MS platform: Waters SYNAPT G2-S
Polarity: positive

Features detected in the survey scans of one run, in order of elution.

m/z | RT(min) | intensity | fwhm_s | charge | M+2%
205.087 | 2.68 | 4.2e2 | 6 | - | -
226.144 | 2.69 | 5.9e3 | 4 | - | -
175.148 | 2.69 | 1.8e3 | 5 | - | -
204.102 | 2.69 | 8.1e2 | 10 | - | -
315.046 | 2.69 | 7.4e2 | 11 | - | -
357.063 | 2.69 | 7.2e2 | 7 | - | -
177.054 | 2.69 | 7.1e2 | 21 | - | -
339.018 | 2.69 | 6.7e2 | 7 | - | -
307.116 | 2.69 | 6.0e2 | 8 | - | -
139.075 | 2.69 | 4.8e2 | 8 | - | -
123.080 | 2.69 | 4.2e2 | 9 | - | -
277.047 | 2.72 | 4.2e3 | 10 | 1 | -
445.076 | 2.72 | 4.2e3 | 4 | - | -
287.147 | 2.72 | 3.8e3 | 4 | - | -
343.040 | 2.72 | 3.4e3 | 8 | 1 | -
173.132 | 2.72 | 2.5e3 | 6 | - | -
153.091 | 2.72 | 1.7e3 | 5 | - | -
273.167 | 2.72 | 1.6e3 | 6 | - | -
355.048 | 2.72 | 1.0e3 | 5 | - | -
261.073 | 2.72 | 9.2e2 | 7 | - | -
413.995 | 2.72 | 8.9e2 | 7 | - | -
181.086 | 2.72 | 8.0e2 | 12 | - | -
221.117 | 2.72 | 7.9e2 | 25 | - | -
143.085 | 2.72 | 7.7e2 | 6 | - | -
199.075 | 2.72 | 7.0e2 | 10 | - | -
357.004 | 2.72 | 6.6e2 | 10 | - | -
353.032 | 2.72 | 6.4e2 | 7 | - | -
229.141 | 2.72 | 5.9e2 | 17 | - | -
181.050 | 2.72 | 5.2e2 | 11 | - | -
354.990 | 2.72 | 4.2e2 | 7 | - | -
152.062 | 2.72 | 4.2e2 | 9 | - | -
293.021 | 2.72 | 3.9e2 | 8 | - | -
117.070 | 2.72 | 3.9e2 | 25 | - | -
181.065 | 2.72 | 3.8e2 | 7 | - | -
337.037 | 2.74 | 1.4e3 | 11 | - | -
227.072 | 2.74 | 6.7e2 | 8 | - | -
203.106 | 2.74 | 5.2e2 | 23 | - | -
211.133 | 2.74 | 3.8e2 | 7 | - | -
157.101 | 2.74 | 3.8e2 | 6 | - | -
162.092 | 2.76 | 8.3e3 | 6 | - | -
191.118 | 2.76 | 7.2e3 | 4 | - | -
269.137 | 2.76 | 4.3e3 | 4 | - | -
309.103 | 2.76 | 2.7e3 | 4 | - | -
532.645 | 2.76 | 2.4e3 | 4 | 3 | -
221.128 | 2.76 | 1.9e3 | 7 | - | -
798.966 | 2.76 | 1.8e3 | 4 | - | -
161.108 | 2.76 | 1.8e3 | 7 | - | -
225.124 | 2.76 | 1.4e3 | 4 | - | -
223.131 | 2.76 | 1.0e3 | 6 | - | -
245.081 | 2.76 | 1.0e3 | 4 | - | -
325.200 | 2.76 | 9.7e2 | 4 | - | -
291.121 | 2.76 | 8.3e2 | 17 | - | -
185.117 | 2.76 | 4.4e2 | 13 | - | -
235.019 | 2.77 | 3.9e3 | 4 | - | -
174.058 | 2.77 | 3.5e3 | 4 | - | -
186.092 | 2.77 | 2.8e3 | 4 | - | -
351.017 | 2.77 | 1.7e3 | 12 | - | -
148.079 | 2.77 | 1.5e3 | 4 | - | -
176.071 | 2.77 | 6.6e2 | 4 | - | -
158.062 | 2.77 | 5.4e2 | 5 | - | -
165.127 | 2.77 | 5.3e2 | 9 | - | -
181.123 | 2.77 | 5.1e2 | 8 | - | -
309.132 | 2.77 | 4.9e2 | 13 | - | -
274.108 | 2.77 | 4.8e2 | 4 | - | -
180.103 | 2.77 | 4.5e2 | 8 | - | -
252.160 | 2.79 | 7.9e3 | 4 | 1 | -
246.044 | 2.79 | 5.1e3 | 4 | - | -
234.071 | 2.79 | 3.9e3 | 4 | - | -
250.066 | 2.79 | 3.5e3 | 4 | - | -
206.076 | 2.79 | 2.7e3 | 4 | - | -
385.146 | 2.79 | 2.6e3 | 3 | - | -
292.088 | 2.79 | 2.3e3 | 4 | - | -
190.086 | 2.79 | 1.9e3 | 4 | - | -
310.101 | 2.79 | 1.6e3 | 4 | - | -
397.219 | 2.79 | 1.5e3 | 4 | - | -
387.163 | 2.79 | 1.2e3 | 5 | - | -
463.085 | 2.79 | 9.8e2 | 7 | - | -
169.122 | 2.79 | 8.6e2 | 5 | - | -
215.108 | 2.79 | 6.4e2 | 6 | - | -
667.295 | 2.79 | 5.7e2 | 5 | - | -
311.184 | 2.79 | 4.3e2 | 15 | - | -
194.082 | 2.79 | 3.9e2 | 7 | - | -
501.172 | 2.81 | 4.6e3 | 4 | - | -
107.049 | 2.81 | 2.8e3 | 4 | - | -
285.148 | 2.81 | 2.4e3 | 6 | - | -
159.081 | 2.81 | 1.9e3 | 4 | - | -
287.091 | 2.81 | 1.4e3 | 4 | - | -
153.055 | 2.81 | 9.4e2 | 4 | - | -
173.096 | 2.81 | 9.3e2 | 7 | - | -
207.138 | 2.81 | 6.1e2 | 21 | - | -
325.141 | 2.81 | 5.4e2 | 6 | - | -
338.041 | 2.81 | 4.1e2 | 6 | - | -
346.222 | 2.83 | 6.9e3 | 4 | - | -
175.148 | 2.83 | 3.3e3 | 4 | - | -
147.081 | 2.83 | 1.4e3 | 7 | - | -
295.152 | 2.83 | 1.1e3 | 6 | - | -
195.101 | 2.83 | 8.7e2 | 7 | - | -
279.120 | 2.83 | 7.7e2 | 8 | - | -
113.964 | 2.83 | 5.6e2 | 36 | - | -
409.182 | 2.83 | 5.3e2 | 4 | - | -
163.040 | 2.83 | 5.0e2 | 26 | - | -
104.009 | 2.83 | 4.4e2 | 27 | - | -
285.076 | 2.84 | 6.8e3 | 8 | 1 | -
170.118 | 2.84 | 5.8e3 | 4 | 1 | -
396.167 | 2.84 | 2.0e3 | 3 | - | -
189.128 | 2.84 | 1.7e3 | 4 | - | -
423.163 | 2.84 | 1.6e3 | 5 | - | -
239.127 | 2.84 | 1.3e3 | 6 | - | -
204.950 | 2.84 | 6.2e2 | 14 | - | -
307.058 | 2.84 | 5.8e2 | 5 | - | -
236.167 | 2.84 | 5.5e2 | 14 | - | -
137.988 | 2.84 | 4.1e2 | 12 | - | -
371.167 | 2.86 | 2.1e3 | 5 | - | -
191.107 | 2.86 | 2.0e3 | 4 | - | -
266.138 | 2.86 | 2.0e3 | 4 | - | -
331.174 | 2.86 | 1.5e3 | 4 | - | -
306.132 | 2.86 | 1.2e3 | 7 | - | -
177.128 | 2.86 | 7.9e2 | 5 | - | -
268.154 | 2.88 | 2.7e3 | 4 | - | -
250.144 | 2.88 | 2.3e3 | 3 | - | -
214.085 | 2.88 | 2.2e3 | 6 | - | -
151.112 | 2.88 | 1.5e3 | 4 | - | -
295.187 | 2.88 | 1.0e3 | 3 | - | -
175.112 | 2.88 | 9.2e2 | 5 | - | -
311.143 | 2.88 | 8.9e2 | 5 | - | -
236.092 | 2.88 | 6.1e2 | 10 | - | -
205.122 | 2.88 | 4.4e2 | 14 | - | -
194.117 | 2.88 | 4.4e2 | 13 | - | -
349.137 | 2.89 | 6.8e3 | 4 | - | -
331.126 | 2.89 | 3.3e3 | 4 | - | -
235.108 | 2.89 | 3.2e3 | 5 | - | -
491.118 | 2.89 | 2.8e3 | 4 | - | -
233.129 | 2.89 | 2.6e3 | 4 | - | -
275.091 | 2.89 | 2.6e3 | 4 | - | -
277.118 | 2.89 | 2.6e3 | 4 | - | -
149.060 | 2.89 | 2.1e3 | 5 | - | -
237.148 | 2.89 | 1.8e3 | 7 | - | -
192.103 | 2.89 | 1.4e3 | 4 | - | -
249.149 | 2.89 | 1.4e3 | 4 | - | -
257.081 | 2.89 | 1.3e3 | 14 | - | -
197.117 | 2.89 | 1.2e3 | 3 | - | -
121.065 | 2.89 | 9.4e2 | 5 | - | -
355.049 | 2.89 | 8.6e2 | 4 | - | -
181.049 | 2.89 | 7.0e2 | 5 | - | -
223.094 | 2.89 | 6.8e2 | 13 | - | -
461.103 | 2.89 | 5.3e2 | 7 | - | -
397.144 | 2.89 | 4.8e2 | 12 | - | -
141.959 | 2.89 | 4.8e2 | 14 | - | -
271.060 | 2.91 | 8.4e3 | 5 | 1 | -
121.101 | 2.91 | 6.9e3 | 6 | 1 | -
427.169 | 2.91 | 6.4e3 | 7 | 1 | -
213.185 | 2.91 | 4.9e3 | 7 | 1 | -
395.225 | 2.91 | 4.0e3 | 5 | 1 | -
107.085 | 2.91 | 3.2e3 | 7 | - | -
413.176 | 2.91 | 2.6e3 | 7 | - | -
371.205 | 2.91 | 1.5e3 | 5 | - | -
149.133 | 2.91 | 1.2e3 | 6 | - | -
353.195 | 2.91 | 7.6e2 | 6 | - | -
277.143 | 2.91 | 5.7e2 | 11 | - | -
187.113 | 2.91 | 5.1e2 | 22 | - | -
360.146 | 2.91 | 4.5e2 | 8 | - | -
245.154 | 2.91 | 4.3e2 | 10 | - | -
195.175 | 2.93 | 6.2e3 | 6 | 1 | -
387.163 | 2.93 | 5.5e3 | 6 | 1 | -
801.385 | 2.93 | 5.0e3 | 3 | 1 | -
473.207 | 2.93 | 3.1e3 | 7 | - | -
389.217 | 2.93 | 3.1e3 | 6 | 1 | -
135.117 | 2.93 | 2.5e3 | 7 | - | -
235.167 | 2.93 | 2.1e3 | 6 | - | -
389.138 | 2.93 | 2.0e3 | 6 | - | -
264.121 | 2.93 | 1.8e3 | 6 | - | -
253.142 | 2.93 | 1.8e3 | 6 | - | -
442.129 | 2.93 | 1.8e3 | 6 | - | -
443.135 | 2.93 | 1.5e3 | 6 | - | -
473.169 | 2.93 | 1.3e3 | 7 | - | -
815.372 | 2.93 | 1.2e3 | 4 | - | -
321.167 | 2.93 | 1.2e3 | 8 | - | -
395.164 | 2.93 | 1.1e3 | 9 | - | -
185.117 | 2.93 | 1.1e3 | 8 | - | -
433.181 | 2.93 | 1.1e3 | 6 | - | -
109.101 | 2.93 | 1.1e3 | 7 | - | -
237.111 | 2.93 | 6.0e2 | 12 | - | -
335.187 | 2.93 | 5.0e2 | 10 | - | -
157.122 | 2.93 | 4.0e2 | 9 | - | -
267.157 | 2.95 | 5.7e3 | 3 | - | -
273.076 | 2.95 | 4.3e3 | 5 | - | -
203.128 | 2.95 | 9.9e2 | 9 | - | -
270.177 | 2.95 | 6.3e2 | 6 | - | -
144.035 | 2.95 | 5.5e2 | 28 | - | -
222.961 | 2.95 | 4.1e2 | 14 | - | -
371.188 | 2.95 | 4.1e2 | 5 | - | -
226.144 | 2.96 | 3.5e3 | 5 | - | -
102.013 | 2.96 | 2.9e3 | 17 | - | -
103.008 | 2.96 | 1.8e3 | 17 | - | -
311.161 | 2.96 | 1.3e3 | 5 | - | -
166.959 | 2.96 | 7.1e2 | 28 | - | -
251.124 | 2.96 | 5.0e2 | 9 | - | -
207.985 | 2.96 | 4.5e2 | 13 | - | -
194.966 | 2.96 | 3.7e2 | 8 | - | -
167.107 | 2.99 | 3.2e3 | 5 | - | -
151.075 | 2.99 | 2.7e3 | 4 | - | -
349.089 | 2.99 | 2.0e3 | 4 | - | -
158.003 | 2.99 | 1.6e3 | 16 | - | -
207.100 | 2.99 | 1.4e3 | 5 | - | -
109.065 | 2.99 | 8.5e2 | 6 | - | -
394.197 | 2.99 | 7.5e2 | 5 | - | -
194.954 | 2.99 | 6.0e2 | 14 | - | -
307.115 | 2.99 | 4.2e2 | 20 | - | -
346.222 | 3.01 | 4.0e3 | 3 | - | -
269.172 | 3.01 | 3.9e3 | 12 | 1 | -
130.050 | 3.01 | 3.7e3 | 5 | - | -
241.143 | 3.01 | 2.1e3 | 6 | - | -
140.107 | 3.01 | 1.7e3 | 7 | - | -
297.168 | 3.01 | 1.5e3 | 5 | - | -
130.008 | 3.01 | 1.5e3 | 17 | - | -
208.095 | 3.01 | 1.4e3 | 6 | - | -
111.081 | 3.01 | 1.2e3 | 6 | - | -
253.198 | 3.01 | 1.1e3 | 7 | - | -
184.092 | 3.01 | 8.5e2 | 4 | - | -
403.118 | 3.01 | 5.6e2 | 5 | - | -
280.097 | 3.01 | 4.9e2 | 6 | - | -
451.193 | 3.01 | 3.9e2 | 8 | - | -
266.139 | 3.03 | 5.9e3 | 4 | 1 | -
412.197 | 3.03 | 3.3e3 | 4 | - | -
191.143 | 3.03 | 3.0e3 | 5 | - | -
125.096 | 3.03 | 3.0e3 | 6 | - | -
133.101 | 3.03 | 2.3e3 | 6 | - | -
149.096 | 3.03 | 2.0e3 | 6 | - | -
407.168 | 3.03 | 1.7e3 | 4 | - | -
137.096 | 3.03 | 1.3e3 | 4 | - | -
163.112 | 3.03 | 1.1e3 | 10 | - | -
325.198 | 3.03 | 1.0e3 | 6 | - | -
309.167 | 3.03 | 9.2e2 | 15 | - | -
191.106 | 3.03 | 8.8e2 | 7 | - | -
231.136 | 3.03 | 7.5e2 | 8 | - | -
265.107 | 3.03 | 7.0e2 | 8 | - | -
393.190 | 3.03 | 5.8e2 | 4 | - | -
195.136 | 3.03 | 3.9e2 | 4 | - | -
309.130 | 3.03 | 3.7e2 | 7 | - | -
447.092 | 3.04 | 4.8e3 | 4 | 1 | -
264.120 | 3.04 | 2.5e3 | 3 | - | -
369.151 | 3.04 | 9.5e2 | 9 | - | -
277.105 | 3.04 | 6.6e2 | 8 | - | -
181.123 | 3.04 | 6.1e2 | 8 | - | -
385.185 | 3.04 | 5.2e2 | 13 | - | -
307.151 | 3.04 | 4.6e2 | 14 | - | -
125.987 | 3.04 | 4.0e2 | 18 | - | -
251.162 | 3.06 | 4.0e3 | 4 | - | -
269.136 | 3.06 | 1.5e3 | 5 | - | -
209.154 | 3.06 | 1.4e3 | 4 | - | -
235.188 | 3.06 | 1.0e3 | 7 | - | -
383.112 | 3.08 | 7.2e3 | 4 | - | -
457.088 | 3.08 | 5.2e3 | 4 | - | -
123.044 | 3.08 | 3.9e3 | 4 | - | -
419.133 | 3.08 | 3.2e3 | 3 | - | -
237.148 | 3.08 | 2.5e3 | 5 | - | -
107.049 | 3.08 | 2.1e3 | 4 | - | -
309.110 | 3.08 | 1.5e3 | 3 | - | -
246.082 | 3.08 | 1.2e3 | 6 | - | -
219.138 | 3.08 | 1.1e3 | 8 | - | -
310.079 | 3.08 | 9.6e2 | 4 | - | -
211.169 | 3.08 | 5.0e2 | 14 | - | -
853.239 | 3.09 | 6.5e3 | 3 | - | -
464.066 | 3.09 | 5.8e3 | 4 | - | -
391.123 | 3.09 | 5.6e3 | 4 | - | -
465.073 | 3.09 | 5.5e3 | 3 | 1 | -
455.119 | 3.09 | 5.4e3 | 4 | - | -
662.163 | 3.09 | 5.2e3 | 4 | - | -
670.144 | 3.09 | 4.0e3 | 4 | - | -
411.155 | 3.09 | 3.2e3 | 4 | - | -
319.061 | 3.09 | 1.9e3 | 4 | - | -
246.044 | 3.09 | 1.1e3 | 4 | - | -
144.081 | 3.09 | 8.7e2 | 5 | - | -
193.159 | 3.09 | 6.1e2 | 17 | - | -
200.039 | 3.09 | 3.8e2 | 4 | - | -
204.060 | 3.11 | 4.0e3 | 6 | - | -
232.055 | 3.11 | 3.8e3 | 5 | 1 | -
149.060 | 3.11 | 2.9e3 | 5 | - | -
248.050 | 3.11 | 2.3e3 | 6 | - | -
244.029 | 3.11 | 2.1e3 | 5 | - | -
289.076 | 3.11 | 1.9e3 | 6 | - | -
250.045 | 3.11 | 1.4e3 | 5 | - | -
409.022 | 3.11 | 1.4e3 | 9 | 1 | -
222.070 | 3.11 | 7.5e2 | 5 | - | -
346.169 | 3.11 | 6.1e2 | 5 | - | -
187.008 | 3.11 | 5.4e2 | 5 | - | -
249.111 | 3.11 | 4.7e2 | 15 | - | -
290.072 | 3.13 | 3.8e3 | 6 | 1 | -
413.214 | 3.13 | 2.8e3 | 5 | 1 | -
276.044 | 3.13 | 2.7e3 | 6 | - | -
379.099 | 3.13 | 2.1e3 | 4 | - | -
181.086 | 3.13 | 2.0e3 | 4 | - | -
308.082 | 3.13 | 1.1e3 | 9 | - | -
304.060 | 3.13 | 8.8e2 | 6 | - | -
215.003 | 3.13 | 6.5e2 | 5 | - | -
203.069 | 3.13 | 5.2e2 | 5 | - | -
113.986 | 3.13 | 5.0e2 | 11 | - | -
225.149 | 3.13 | 4.9e2 | 11 | - | -
273.076 | 3.15 | 7.3e3 | 4 | - | -
330.227 | 3.15 | 1.2e3 | 7 | - | -
335.146 | 3.15 | 3.7e2 | 8 | - | -
192.102 | 3.16 | 8.0e3 | 4 | - | -
255.134 | 3.16 | 7.8e3 | 4 | - | -
303.152 | 3.16 | 4.0e3 | 4 | 1 | -
279.134 | 3.16 | 2.6e3 | 4 | - | -
302.197 | 3.16 | 1.0e3 | 4 | - | -
276.126 | 3.16 | 9.3e2 | 4 | - | -
311.145 | 3.16 | 7.4e2 | 11 | - | -
226.144 | 3.18 | 4.1e3 | 4 | - | -
193.123 | 3.18 | 2.0e3 | 4 | - | -
293.136 | 3.18 | 1.3e3 | 5 | - | -
135.081 | 3.18 | 1.2e3 | 5 | - | -
517.111 | 3.18 | 1.2e3 | 4 | - | -
253.144 | 3.18 | 1.1e3 | 6 | - | -
489.096 | 3.18 | 5.5e2 | 5 | - | -
107.049 | 3.20 | 8.2e3 | 4 | - | -
267.102 | 3.20 | 7.4e3 | 4 | 1 | -
133.065 | 3.20 | 6.3e3 | 4 | - | -
365.102 | 3.20 | 5.7e3 | 4 | - | -
147.044 | 3.20 | 4.2e3 | 4 | - | -
503.124 | 3.20 | 4.0e3 | 4 | 1 | -
339.123 | 3.20 | 4.0e3 | 4 | - | -
255.102 | 3.20 | 3.4e3 | 4 | - | -
285.112 | 3.20 | 2.7e3 | 4 | - | -
401.123 | 3.20 | 2.7e3 | 4 | - | -
859.242 | 3.20 | 2.4e3 | 4 | - | -
425.142 | 3.20 | 2.3e3 | 4 | - | -
443.092 | 3.20 | 2.1e3 | 4 | - | -
347.091 | 3.20 | 2.0e3 | 4 | - | -
397.085 | 3.20 | 1.8e3 | 3 | - | -
471.087 | 3.20 | 1.6e3 | 6 | 1 | -
165.055 | 3.20 | 1.6e3 | 4 | - | -
369.092 | 3.20 | 1.6e3 | 4 | - | -
219.065 | 3.20 | 1.4e3 | 4 | - | -
473.052 | 3.20 | 1.3e3 | 4 | - | -
484.118 | 3.20 | 1.3e3 | 6 | - | -
381.092 | 3.20 | 1.3e3 | 4 | - | -
337.107 | 3.20 | 1.2e3 | 3 | - | -
503.087 | 3.20 | 1.1e3 | 4 | - | -
151.112 | 3.20 | 9.7e2 | 5 | - | -
563.156 | 3.20 | 8.4e2 | 4 | - | -
211.133 | 3.20 | 8.2e2 | 4 | - | -
137.060 | 3.20 | 8.0e2 | 7 | - | -
513.071 | 3.20 | 7.3e2 | 4 | - | -
485.119 | 3.20 | 6.9e2 | 4 | - | -
425.081 | 3.20 | 5.9e2 | 4 | - | -
333.144 | 3.20 | 4.2e2 | 9 | - | -
461.102 | 3.20 | 3.9e2 | 6 | - | -
259.097 | 3.21 | 2.5e3 | 5 | - | -
269.136 | 3.21 | 2.5e3 | 5 | - | -
238.144 | 3.23 | 4.3e3 | 4 | - | -
240.160 | 3.23 | 1.7e3 | 5 | - | -
121.101 | 3.23 | 1.5e3 | 6 | - | -
309.172 | 3.23 | 8.1e2 | 9 | - | -
278.136 | 3.26 | 7.3e3 | 5 | 1 | -
163.112 | 3.26 | 2.7e3 | 8 | 1 | -
357.189 | 3.26 | 1.8e3 | 5 | - | -
191.143 | 3.26 | 1.6e3 | 5 | - | -
135.117 | 3.26 | 1.0e3 | 5 | - | -
291.121 | 3.26 | 9.6e2 | 10 | - | -
425.178 | 3.26 | 6.7e2 | 8 | - | -
279.121 | 3.26 | 6.4e2 | 11 | - | -
220.133 | 3.26 | 3.9e2 | 5 | - | -
263.164 | 3.26 | 3.8e2 | 11 | - | -
166.959 | 3.28 | 7.8e2 | 10 | - | -
138.964 | 3.28 | 4.7e2 | 5 | - | -
266.138 | 3.29 | 2.5e3 | 8 | - | -
275.125 | 3.29 | 2.3e3 | 4 | - | -
235.133 | 3.29 | 2.1e3 | 6 | - | -
217.122 | 3.29 | 1.4e3 | 4 | - | -
189.127 | 3.29 | 1.3e3 | 12 | - | -
376.222 | 3.29 | 8.6e2 | 20 | - | -
191.107 | 3.29 | 6.4e2 | 14 | - | -
171.117 | 3.29 | 4.7e2 | 14 | - | -
306.133 | 3.29 | 3.8e2 | 18 | - | -
507.113 | 3.31 | 6.3e3 | 4 | 1 | -
248.050 | 3.31 | 5.1e3 | 4 | - | -
412.142 | 3.31 | 3.9e3 | 4 | 1 | -
207.023 | 3.31 | 3.6e3 | 4 | - | -
221.051 | 3.31 | 2.8e3 | 3 | - | -
220.055 | 3.31 | 2.5e3 | 4 | - | -
267.055 | 3.31 | 1.7e3 | 3 | - | -
331.081 | 3.31 | 1.5e3 | 3 | - | -
149.096 | 3.31 | 1.5e3 | 11 | - | -
396.112 | 3.31 | 1.4e3 | 4 | - | -
325.086 | 3.31 | 1.2e3 | 4 | - | -
239.060 | 3.31 | 1.1e3 | 3 | - | -
220.080 | 3.31 | 5.8e2 | 4 | - | -
130.049 | 3.31 | 3.8e2 | 5 | - | -
256.154 | 3.33 | 4.9e3 | 4 | 1 | -
349.122 | 3.33 | 3.5e3 | 4 | - | -
239.126 | 3.33 | 1.9e3 | 6 | - | -
181.123 | 3.33 | 1.8e3 | 4 | - | -
610.211 | 3.33 | 1.2e3 | 4 | - | -
113.963 | 3.33 | 8.8e2 | 15 | - | -
165.128 | 3.33 | 7.3e2 | 5 | - | -
235.095 | 3.33 | 6.6e2 | 5 | - | -
257.135 | 3.33 | 3.9e2 | 9 | - | -
321.167 | 3.33 | 3.9e2 | 4 | - | -
255.066 | 3.35 | 4.9e3 | 5 | - | -
